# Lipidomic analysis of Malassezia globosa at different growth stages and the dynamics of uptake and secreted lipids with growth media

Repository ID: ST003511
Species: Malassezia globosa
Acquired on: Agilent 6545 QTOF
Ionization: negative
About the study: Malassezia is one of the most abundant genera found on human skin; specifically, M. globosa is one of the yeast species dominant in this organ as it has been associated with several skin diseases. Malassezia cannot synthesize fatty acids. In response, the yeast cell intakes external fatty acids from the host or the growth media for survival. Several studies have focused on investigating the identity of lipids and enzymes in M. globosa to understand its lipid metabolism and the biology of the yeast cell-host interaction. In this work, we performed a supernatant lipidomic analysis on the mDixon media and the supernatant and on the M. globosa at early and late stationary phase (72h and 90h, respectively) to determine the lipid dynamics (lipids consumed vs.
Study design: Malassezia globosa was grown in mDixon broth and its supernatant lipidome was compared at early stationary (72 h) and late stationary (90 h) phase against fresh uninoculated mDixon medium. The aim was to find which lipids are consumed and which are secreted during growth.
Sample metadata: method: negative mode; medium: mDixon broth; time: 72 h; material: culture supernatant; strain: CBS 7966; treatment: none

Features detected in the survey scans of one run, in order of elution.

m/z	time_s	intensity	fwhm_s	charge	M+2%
517.321	1479	1.0e3	6	-	-
166.042	1479	2.2e3	6	-	-
399.312	1479	1.7e3	5	1	-
415.308	1479	2.3e3	3	-	-
725.644	1479	1.5e3	36	-	-
515.322	1479	1.4e3	4	-	-
1028.872	1479	1.1e3	4	-	-
158.976	1479	1.0e3	3	-	-
489.317	1480	1.8e3	5	-	-
429.304	1480	1.7e3	4	1	-
461.328	1480	1.7e3	4	-	-
713.577	1480	1.2e3	22	-	-
119.052	1480	1.0e3	5	-	-
501.362	1480	2.3e3	5	-	-
472.385	1480	9.9e2	4	-	-
113.003	1481	2.4e3	5	-	-
165.001	1481	2.4e3	5	-	-
157.013	1481	1.2e3	4	-	-
915.602	1481	1.2e3	2	-	-
294.182	1481	1.1e3	12	-	-
169.834	1481	9.7e2	10	-	-
217.052	1481	2.5e3	5	-	-
318.104	1481	2.1e3	5	-	-
147.009	1481	2.0e3	10	-	-
129.021	1481	2.0e3	4	-	-
445.085	1481	1.1e3	4	-	-
304.107	1481	1.7e3	4	-	-
218.993	1481	9.8e2	2	-	-
305.104	1482	2.2e3	4	-	-
175.004	1482	1.5e3	5	-	-
374.111	1482	1.0e3	3	-	-
449.296	1482	9.4e2	14	-	-
146.991	1482	1.1e3	6	-	-
251.056	1482	1.1e3	3	-	-
177.001	1482	1.7e3	1	-	-
191.016	1483	1.9e3	5	-	-
170.833	1483	1.0e3	17	-	-
747.619	1483	1.4e3	31	-	-
551.255	1483	9.3e2	6	-	-
104.001	1483	1.4e3	2	-	-
461.329	1483	1.2e3	4	-	-
134.865	1484	1.5e3	5	-	-
477.237	1484	1.0e3	22	1	-
500.366	1484	1.0e3	3	-	-
730.621	1484	2.2e3	53	-	-
460.318	1484	1.8e3	3	-	-
458.314	1485	2.0e3	5	-	-
309.174	1485	1.3e3	7	-	-
221.155	1485	1.2e3	2	-	-
709.649	1485	1.1e3	11	-	-
186.114	1485	1.0e3	3	-	-
132.868	1485	1.5e3	11	-	-
242.177	1485	1.5e3	20	-	-
142.925	1485	9.9e2	4	-	-
515.322	1485	1.1e3	5	-	-
255.234	1486	1.3e3	6	-	-
123.012	1486	1.1e3	5	-	-
174.007	1486	1.1e3	7	-	-
206.014	1486	1.0e3	6	-	-
275.057	1486	1.6e3	4	-	-
289.109	1486	1.7e3	4	-	-
114.005	1486	1.5e3	9	-	-
201.056	1487	2.0e3	3	-	-
190.004	1487	1.5e3	5	-	-
326.188	1487	1.1e3	14	-	-
132.014	1487	1.7e3	15	-	-
172.064	1487	1.4e3	3	-	-
292.056	1487	1.3e3	3	-	-
207.011	1487	9.3e2	5	-	-
219.065	1488	1.2e3	6	-	-
189.022	1488	1.0e3	3	-	-
230.051	1488	9.5e2	3	-	-
241.059	1488	1.8e3	4	-	-
472.317	1489	1.6e3	4	-	-
284.269	1489	1.2e3	4	-	-
314.080	1490	2.5e3	18	-	-
458.315	1490	1.7e3	2	-	-
200.059	1491	1.2e3	4	-	-
203.016	1491	1.1e3	4	-	-
374.111	1491	1.0e3	3	-	-
205.014	1492	2.2e3	59	-	-
303.055	1492	1.4e3	4	-	-
303.161	1492	9.6e2	8	-	-
132.996	1492	1.2e3	10	-	-
317.106	1492	1.0e3	3	-	-
248.960	1493	1.6e3	5	-	-
163.003	1493	1.2e3	10	-	-
373.065	1493	1.0e3	2	-	-
459.315	1494	2.0e3	3	1	-
158.976	1494	1.2e3	2	-	-
154.974	1494	9.6e2	4	-	-
190.019	1495	1.4e3	5	-	-
128.999	1495	2.3e3	4	-	-
261.005	1495	9.9e2	6	-	-
265.148	1496	1.4e3	4	-	-
471.382	1497	2.1e3	30	-	-
726.646	1497	9.3e2	13	-	-
157.014	1498	1.6e3	6	-	-
146.012	1499	1.9e3	5	-	-
218.994	1500	1.2e3	5	-	-
